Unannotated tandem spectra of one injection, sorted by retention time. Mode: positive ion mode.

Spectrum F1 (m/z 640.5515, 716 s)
84.993: 5; 163.120: 3; 175.122: 3; 177.138: 3; 193.135: 6; 283.255: 5; 285.264: 6; 293.123: 3; 295.181: 6; 297.192: 22; 341.138: 3; 356.344: 4; 637.534: 6; 637.631: 4; 638.536: 32; 638.638: 9; 640.554: 100

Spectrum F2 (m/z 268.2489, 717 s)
114.097: 12; 186.199: 100; 187.203: 7; 226.234: 77; 227.237: 12; 268.247: 11

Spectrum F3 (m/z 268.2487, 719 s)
69.032: 10; 186.199: 95; 187.201: 9; 226.234: 100; 227.241: 9; 268.245: 24

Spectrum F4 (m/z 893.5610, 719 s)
538.230: 3; 539.240: 100; 540.241: 28; 541.251: 9; 571.259: 3; 583.226: 6; 612.255: 2; 613.265: 4; 614.248: 3; 615.257: 37; 616.262: 11; 617.267: 4; 891.575: 2; 891.749: 3; 893.559: 56

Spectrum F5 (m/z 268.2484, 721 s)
83.052: 25; 186.200: 87; 187.204: 14; 226.235: 100; 227.238: 18; 268.247: 28

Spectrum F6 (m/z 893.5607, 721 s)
226.930: 3; 277.168: 2; 321.304: 2; 539.239: 100; 540.241: 33; 541.244: 13; 542.268: 3; 572.260: 2; 583.242: 3; 614.252: 4; 615.260: 40; 616.261: 16; 617.267: 4; 757.543: 2; 759.604: 5; 763.529: 2; 825.518: 2; 890.648: 5; 890.760: 3; 891.701: 3; 893.561: 49

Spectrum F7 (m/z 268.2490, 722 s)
69.023: 7; 83.051: 16; 85.068: 11; 97.072: 8; 111.085: 14; 114.098: 8; 128.115: 8; 186.201: 78; 187.207: 9; 226.235: 100; 227.246: 11; 268.247: 12

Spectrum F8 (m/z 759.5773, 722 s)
85.066: 2; 97.067: 3; 107.053: 2; 109.070: 4; 123.089: 2; 135.090: 5; 147.092: 3; 149.111: 3; 159.095: 3; 255.196: 3; 311.261: 2; 312.262: 2; 331.178: 3; 348.176: 3; 349.190: 16; 349.262: 3; 369.342: 3; 382.345: 2; 383.361: 3; 390.266: 2; 407.361: 2; 409.370: 2; 535.318: 3; 647.449: 7; 648.450: 8; 649.454: 2; 691.555: 2; 692.595: 3; 755.609: 2; 756.571: 3; 757.422: 2; 757.574: 41; 759.580: 100

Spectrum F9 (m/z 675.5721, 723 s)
95.050: 6; 107.055: 4; 109.068: 9; 121.070: 8; 123.087: 6; 135.090: 16; 147.090: 16; 149.108: 10; 151.121: 6; 161.111: 16; 162.115: 5; 175.127: 20; 177.146: 5; 201.143: 6; 203.158: 10; 215.160: 7; 229.178: 9; 243.196: 12; 257.210: 12; 287.258: 5; 291.142: 7; 313.275: 5; 355.178: 5; 355.207: 6; 357.197: 5; 359.214: 6; 383.360: 100; 384.359: 27; 423.304: 5; 424.298: 5; 536.860: 7; 614.543: 9; 672.497: 30; 673.001: 13; 673.493: 20; 675.574: 11

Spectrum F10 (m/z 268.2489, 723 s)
85.067: 9; 102.095: 8; 130.134: 7; 186.200: 78; 198.201: 9; 224.217: 7; 225.218: 8; 226.235: 100; 227.234: 17; 228.253: 7; 268.250: 13

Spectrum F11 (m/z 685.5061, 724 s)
144.072: 2; 158.937: 2; 276.115: 2; 280.173: 4; 293.121: 1; 323.278: 2; 355.222: 2; 357.195: 2; 369.184: 2; 385.227: 2; 544.373: 2; 544.866: 1; 682.600: 14; 683.371: 2; 683.542: 4; 683.596: 8; 685.506: 100

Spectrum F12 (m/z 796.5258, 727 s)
120.936: 1; 128.115: 1; 132.074: 1; 146.954: 1; 161.110: 1; 167.956: 11; 168.957: 1; 175.124: 1; 184.051: 25; 185.056: 2; 185.970: 3; 186.058: 1; 194.981: 1; 205.066: 1; 226.008: 1; 226.932: 1; 349.199: 1; 361.262: 1; 383.354: 1; 387.241: 2; 415.288: 1; 427.249: 1; 613.534: 1; 729.601: 1; 735.539: 1; 741.576: 1; 753.491: 4; 754.464: 1; 754.519: 1; 793.498: 1; 793.575: 2; 793.648: 1; 794.510: 1; 794.593: 2; 794.690: 2; 796.526: 100

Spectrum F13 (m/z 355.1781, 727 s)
80.913: 6; 90.943: 7; 91.022: 6; 293.120: 5; 353.166: 7; 353.351: 6; 355.180: 100

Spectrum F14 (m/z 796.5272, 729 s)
124.907: 2; 128.114: 1; 167.957: 10; 168.961: 1; 184.051: 29; 185.057: 1; 185.970: 3; 194.984: 1; 226.003: 1; 226.929: 1; 349.202: 1; 361.268: 1; 387.239: 1; 735.535: 1; 737.562: 1; 753.478: 3; 754.495: 2; 792.654: 1; 793.602: 1; 793.648: 1; 794.520: 1; 794.614: 1; 794.654: 1; 796.526: 100

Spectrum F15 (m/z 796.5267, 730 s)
167.956: 12; 184.051: 66; 185.055: 5; 185.969: 5; 361.267: 3; 753.484: 3; 754.484: 1; 793.657: 2; 794.611: 1; 794.679: 1; 796.526: 100

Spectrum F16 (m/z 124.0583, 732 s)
65.995: 4; 83.025: 44; 84.023: 3; 106.029: 8; 107.029: 9; 108.037: 3; 109.044: 3; 121.058: 6; 122.061: 5; 124.058: 100

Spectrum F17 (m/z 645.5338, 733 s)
69.032: 2; 79.018: 2; 83.051: 3; 107.054: 3; 109.069: 4; 121.073: 4; 126.000: 2; 138.003: 3; 149.107: 2; 158.940: 3; 226.932: 5; 256.249: 8; 262.237: 31; 263.241: 5; 264.254: 83; 265.258: 15; 280.250: 43; 281.252: 7; 282.261: 2; 372.258: 2; 500.479: 44; 501.483: 19; 502.495: 100; 503.498: 39; 504.500: 8; 510.249: 3; 518.490: 45; 519.494: 16; 520.506: 97; 521.511: 46; 522.516: 8; 627.526: 7

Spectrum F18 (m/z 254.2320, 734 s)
69.032: 4; 72.045: 2; 83.051: 6; 86.061: 3; 95.053: 7; 98.064: 5; 100.081: 3; 107.053: 3; 109.068: 5; 111.087: 3; 114.096: 3; 123.088: 3; 124.083: 2; 126.099: 4; 128.115: 6; 137.104: 6; 142.132: 6; 156.152: 3; 170.165: 3; 172.064: 8; 173.057: 3; 184.865: 4; 186.077: 3; 193.174: 3; 210.086: 2; 210.200: 4; 211.208: 3; 212.217: 100; 213.092: 5; 213.224: 12; 214.091: 2; 238.092: 2; 254.230: 19

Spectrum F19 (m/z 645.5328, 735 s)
79.019: 2; 81.034: 5; 85.066: 2; 93.036: 3; 95.052: 5; 107.054: 3; 109.069: 4; 121.073: 3; 126.003: 4; 135.089: 5; 138.005: 3; 245.213: 4; 247.226: 2; 256.246: 5; 262.238: 36; 263.240: 6; 264.254: 75; 265.257: 21; 266.256: 2; 280.251: 42; 281.253: 8; 334.300: 3; 500.479: 50; 501.482: 21; 502.495: 100; 503.499: 30; 504.505: 6; 518.492: 53; 519.494: 21; 520.506: 100; 521.509: 41; 522.513: 10; 627.521: 5

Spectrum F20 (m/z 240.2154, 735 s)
97.073: 5; 100.080: 9; 148.058: 6; 156.028: 7; 198.201: 100; 199.201: 14; 226.880: 6

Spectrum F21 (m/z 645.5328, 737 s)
79.020: 2; 83.051: 4; 95.052: 4; 107.055: 5; 109.070: 3; 121.073: 4; 126.003: 4; 133.072: 2; 135.092: 3; 163.123: 2; 247.223: 3; 256.249: 8; 262.238: 46; 263.241: 7; 264.253: 84; 265.258: 16; 280.249: 39; 281.253: 7; 282.260: 2; 334.301: 4; 500.480: 69; 501.483: 26; 502.495: 95; 503.498: 42; 504.503: 8; 518.490: 70; 519.493: 22; 520.505: 100; 521.510: 40; 522.509: 10; 625.506: 3; 627.521: 8

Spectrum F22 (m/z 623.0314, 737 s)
331.943: 7; 351.950: 6; 393.965: 15; 413.971: 13; 415.967: 9; 455.982: 13; 457.978: 5; 475.989: 15; 477.985: 29; 540.003: 86; 541.008: 10; 558.016: 27; 623.031: 100

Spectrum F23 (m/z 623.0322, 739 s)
289.928: 4; 331.944: 8; 351.950: 4; 353.947: 4; 393.962: 15; 413.970: 12; 415.967: 10; 455.981: 13; 457.980: 5; 475.989: 15; 477.986: 27; 540.004: 79; 541.007: 7; 558.017: 21; 623.032: 100

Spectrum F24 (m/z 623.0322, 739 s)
125.963: 5; 269.922: 5; 289.930: 5; 290.915: 5; 331.943: 13; 333.938: 4; 351.951: 7; 353.945: 4; 373.956: 4; 393.964: 19; 413.969: 14; 415.967: 13; 455.984: 16; 457.977: 5; 475.990: 21; 477.985: 36; 478.985: 5; 540.003: 92; 541.006: 10; 558.015: 30; 623.032: 100

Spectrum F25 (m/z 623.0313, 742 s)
289.931: 5; 331.943: 8; 351.951: 7; 393.964: 18; 395.960: 4; 413.970: 12; 415.966: 10; 455.983: 17; 457.981: 6; 475.990: 17; 477.986: 31; 540.005: 88; 541.006: 9; 558.014: 27; 623.031: 100

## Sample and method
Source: Sarcophyton glaucum
Acquired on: maXis
Study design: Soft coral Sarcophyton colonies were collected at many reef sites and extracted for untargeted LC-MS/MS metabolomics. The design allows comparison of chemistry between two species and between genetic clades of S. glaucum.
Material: soft coral tissue, dried
Extract: dichloromethane-methanol (1:1)
Genotype: clade F
Latitude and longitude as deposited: 7.26 N, 134.52 E
Method: C18 reverse phase, ESI positive, maXis
Study: Sarcophyton coral samples from Palau
